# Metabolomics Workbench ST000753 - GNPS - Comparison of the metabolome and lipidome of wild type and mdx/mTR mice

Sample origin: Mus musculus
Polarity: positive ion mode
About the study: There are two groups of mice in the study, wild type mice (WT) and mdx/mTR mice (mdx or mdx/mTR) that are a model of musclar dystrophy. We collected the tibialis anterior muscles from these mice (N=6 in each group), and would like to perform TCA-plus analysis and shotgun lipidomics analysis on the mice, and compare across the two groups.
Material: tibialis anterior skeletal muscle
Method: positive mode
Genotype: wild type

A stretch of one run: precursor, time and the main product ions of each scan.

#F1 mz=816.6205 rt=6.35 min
strong (>30%): 758.569
medium (5-30%): 184.073 675.532 808.586
weak (<5%): 631.557 806.573 807.567 809.591

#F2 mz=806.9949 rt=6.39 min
strong (>30%): 184.073
weak (<5%): 125.000 185.075 803.991

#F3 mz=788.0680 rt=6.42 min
strong (>30%): 184.074 185.075 186.079 647.508 784.585
medium (5-30%): 187.080 603.538 625.511 745.480
weak (<5%): 124.999 624.514 769.560 785.076

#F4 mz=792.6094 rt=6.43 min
strong (>30%): 184.073 651.529
medium (5-30%): 185.076 186.078 649.521 650.525
weak (<5%): 551.336 552.334 607.558 790.047

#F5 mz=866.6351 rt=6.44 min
strong (>30%): 725.552 808.588
weak (<5%): 184.073

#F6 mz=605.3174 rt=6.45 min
strong (>30%): 575.304 605.317
medium (5-30%): 117.011
weak (<5%): 347.185 403.243 573.464 603.401

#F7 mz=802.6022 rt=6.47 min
strong (>30%): 184.074 197.079 785.574
medium (5-30%): 219.173 263.136 575.509 602.519 617.544 647.503 661.523 743.525 744.557 767.560 790.576

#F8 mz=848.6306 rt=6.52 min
strong (>30%): 790.572
medium (5-30%): 184.073

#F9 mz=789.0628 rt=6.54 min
strong (>30%): 184.075 648.507 731.619 789.066
medium (5-30%): 185.075 186.079 552.340 606.512 647.500 729.469 730.462 731.596 746.575 772.612

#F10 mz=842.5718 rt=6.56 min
strong (>30%): 784.585 842.577
medium (5-30%): 184.073 701.549
weak (<5%): 657.580

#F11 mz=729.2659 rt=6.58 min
strong (>30%): 184.073
medium (5-30%): 524.485 588.497 670.460 711.602
weak (<5%): 124.995 264.268 588.525

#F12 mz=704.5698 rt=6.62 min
strong (>30%): 184.073 563.501
medium (5-30%): 385.278
weak (<5%): 185.077 313.276 359.259 687.497

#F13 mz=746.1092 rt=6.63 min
strong (>30%): 184.074 734.571 735.574
medium (5-30%): 478.329 573.486 574.485 697.482 698.485
weak (<5%): 146.981 185.077 551.508 727.600 744.175

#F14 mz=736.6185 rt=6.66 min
strong (>30%): 184.073 185.076 186.078
medium (5-30%): 125.000 734.220
weak (<5%): 86.097 497.345 498.346

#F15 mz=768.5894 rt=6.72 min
strong (>30%): 627.535 768.584
medium (5-30%): 184.073
weak (<5%): 760.587

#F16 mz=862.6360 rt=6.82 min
strong (>30%): 862.628
medium (5-30%): 184.074 806.571
weak (<5%): 185.078 186.080 761.591

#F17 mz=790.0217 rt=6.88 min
strong (>30%): 184.073 185.075
medium (5-30%): 125.003 186.078 605.551 649.515 651.546 786.589
weak (<5%): 733.576 786.616

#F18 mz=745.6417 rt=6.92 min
strong (>30%): 604.540
medium (5-30%): 184.073 603.536

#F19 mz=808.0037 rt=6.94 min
strong (>30%): 184.073
medium (5-30%): 185.076 625.514 652.541 749.503 787.608
weak (<5%): 125.000 603.536 651.529 653.547 749.578 786.601 788.604

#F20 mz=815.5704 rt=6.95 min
strong (>30%): 184.073 674.522 759.576 772.495
medium (5-30%): 164.008 185.077 186.078 630.561 652.539 673.523 692.528 758.581
weak (<5%): 771.496 812.963

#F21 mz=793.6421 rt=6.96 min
strong (>30%): 652.538
medium (5-30%): 651.536

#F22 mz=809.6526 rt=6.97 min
strong (>30%): 184.073
medium (5-30%): 185.076 626.521 750.513
weak (<5%): 604.536 654.545 786.598 807.015

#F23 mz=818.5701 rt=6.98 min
strong (>30%): 677.551 818.580
medium (5-30%): 184.073 760.586
weak (<5%): 633.583

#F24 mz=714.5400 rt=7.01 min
strong (>30%): 714.549
medium (5-30%): 325.275 337.273 339.289 376.259 378.276 441.322 551.506 573.525
weak (<5%): 185.083 313.268 390.276 460.287 462.305

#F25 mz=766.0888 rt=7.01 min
strong (>30%): 388.290 625.522
medium (5-30%): 164.007 184.070 379.282 387.292 389.299 603.526 624.514 624.543 651.529 723.494
weak (<5%): 624.490 763.226

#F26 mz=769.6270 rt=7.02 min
strong (>30%): 628.538
medium (5-30%): 341.306 342.310 627.536

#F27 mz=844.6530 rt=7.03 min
strong (>30%): 786.603
medium (5-30%): 184.073 703.564
weak (<5%): 659.597

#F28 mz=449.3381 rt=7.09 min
strong (>30%): 59.063 449.344
medium (5-30%): 431.422
weak (<5%): 109.104

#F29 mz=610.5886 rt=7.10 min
strong (>30%): 610.589
medium (5-30%): 59.063 575.497
weak (<5%): 264.269 311.257 312.262 313.268 337.272 338.276 339.281 534.530 552.531 592.577 593.504

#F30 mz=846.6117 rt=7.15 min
strong (>30%): 184.073 649.527 788.605 790.557
medium (5-30%): 661.624 663.556 703.551 705.584 746.622 759.605 787.535 787.581 787.617 811.644

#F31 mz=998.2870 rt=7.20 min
strong (>30%): 998.286
medium (5-30%): 341.022 355.069 371.100 429.088 445.119 503.109 963.251
weak (<5%): 223.060 281.050 415.032 519.140 981.585 981.658

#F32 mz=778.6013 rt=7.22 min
strong (>30%): 637.554
medium (5-30%): 385.274 386.278 387.285 389.305 390.277 392.292 393.296 394.298
weak (<5%): 415.320 510.290 760.556

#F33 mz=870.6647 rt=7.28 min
strong (>30%): 812.616
medium (5-30%): 184.074 685.618 729.584 785.592
weak (<5%): 811.527

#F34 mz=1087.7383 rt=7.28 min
strong (>30%): 957.679 1087.726
medium (5-30%): 1069.726
weak (<5%): 925.651 1069.781

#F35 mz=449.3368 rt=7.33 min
strong (>30%): 59.063 449.335

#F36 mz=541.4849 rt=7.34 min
strong (>30%): 285.240 313.277 523.473
medium (5-30%): 523.451
weak (<5%): 59.067

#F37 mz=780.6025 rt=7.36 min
strong (>30%): 639.570
medium (5-30%): 387.289 388.292 389.295 392.291 393.296 394.299
weak (<5%): 637.550 638.559 762.575

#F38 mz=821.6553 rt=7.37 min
strong (>30%): 680.568 763.603
medium (5-30%): 184.073 762.601
weak (<5%): 185.077 679.567

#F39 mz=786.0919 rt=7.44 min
strong (>30%): 184.073
medium (5-30%): 726.506 768.634
weak (<5%): 124.999 588.577 602.515 605.545 606.578 727.527

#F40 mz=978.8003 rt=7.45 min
strong (>30%): 588.533
medium (5-30%): 413.266

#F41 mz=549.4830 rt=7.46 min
strong (>30%): 264.268 265.272 531.533
medium (5-30%): 237.222 252.268 253.272 282.280 283.284 519.521 519.546
weak (<5%): 95.088 239.233

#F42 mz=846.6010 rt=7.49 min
strong (>30%): 705.583 788.619 846.608
medium (5-30%): 184.074 661.614

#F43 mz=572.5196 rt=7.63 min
strong (>30%): 299.257 313.276 537.487 572.522
medium (5-30%): 555.495
weak (<5%): 285.237 327.283 555.423

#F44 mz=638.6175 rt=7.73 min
strong (>30%): 603.526
medium (5-30%): 264.267 313.272 314.278 315.281 338.279 339.285 340.291 341.299 364.292 602.586 620.597 621.315 621.538

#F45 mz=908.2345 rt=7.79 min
strong (>30%): 908.242
medium (5-30%): 355.070 371.101 429.088 445.122
weak (<5%): 223.063 266.999 281.049 297.082 341.019 519.139 630.514 810.660 848.610

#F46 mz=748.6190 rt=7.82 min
strong (>30%): 607.567 748.612
medium (5-30%): 184.073
weak (<5%): 385.277

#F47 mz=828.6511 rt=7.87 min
strong (>30%): 645.485 648.626 666.641 769.477 793.661
medium (5-30%): 184.072 197.080 623.507 630.621 631.619 785.542 793.600 810.678 811.697

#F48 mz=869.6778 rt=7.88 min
strong (>30%): 301.141 591.497
medium (5-30%): 793.675 809.647
weak (<5%): 630.615 631.615 782.607 811.597 811.686

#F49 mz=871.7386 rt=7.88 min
strong (>30%): 813.684
medium (5-30%): 184.075 301.140 302.145 591.492 592.501 593.503 812.559 871.738
weak (<5%): 303.150 686.615 795.673 811.649

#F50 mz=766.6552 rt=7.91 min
strong (>30%): 766.648
medium (5-30%): 264.268 625.516
weak (<5%): 102.127 184.073 586.580 588.620 604.617 618.519 651.528 665.463 707.531 749.500 749.522

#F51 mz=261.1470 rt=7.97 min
strong (>30%): 98.976 99.975 160.035
medium (5-30%): 159.000 159.997 184.102

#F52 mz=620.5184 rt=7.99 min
strong (>30%): 264.269 602.588 620.523
medium (5-30%): 584.577 603.538
weak (<5%): 236.236 252.272 262.255 282.279

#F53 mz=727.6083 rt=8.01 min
strong (>30%): 645.531 665.512 686.435 686.464
medium (5-30%): 59.064 449.371 643.548 645.579 667.482 667.540 692.674
weak (<5%): 327.243 401.251 607.364

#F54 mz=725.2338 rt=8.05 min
strong (>30%): 643.528 665.460
medium (5-30%): 608.391 667.535 725.228
weak (<5%): 59.063 335.127 413.261 497.271 552.338 553.324 609.394 664.456

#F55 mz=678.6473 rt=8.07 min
strong (>30%): 381.300 407.316 573.489 678.651
medium (5-30%): 59.063 263.238 379.288 601.518 661.539
weak (<5%): 237.220 245.222 405.304 545.464 580.535

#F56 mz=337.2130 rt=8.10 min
strong (>30%): 59.063 337.215

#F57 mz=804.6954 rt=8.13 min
strong (>30%): 804.693
medium (5-30%): 184.072 413.267 414.267 621.482 745.479
weak (<5%): 185.076 186.078 746.598 786.681 801.998

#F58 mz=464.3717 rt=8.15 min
strong (>30%): 74.098
medium (5-30%): 88.109 149.018 279.158 301.140 341.042 377.232 382.395 413.824 446.363 447.118 447.412
weak (<5%): 326.994

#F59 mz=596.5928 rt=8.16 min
strong (>30%): 578.591 596.594
medium (5-30%): 284.295 294.321 312.325 337.275 560.576 561.512 561.556 579.465 579.526
weak (<5%): 207.104 579.552 579.587

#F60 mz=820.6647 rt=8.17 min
strong (>30%): 820.663
medium (5-30%): 184.073 762.607
weak (<5%): 679.575 761.586 761.656 762.559 785.678
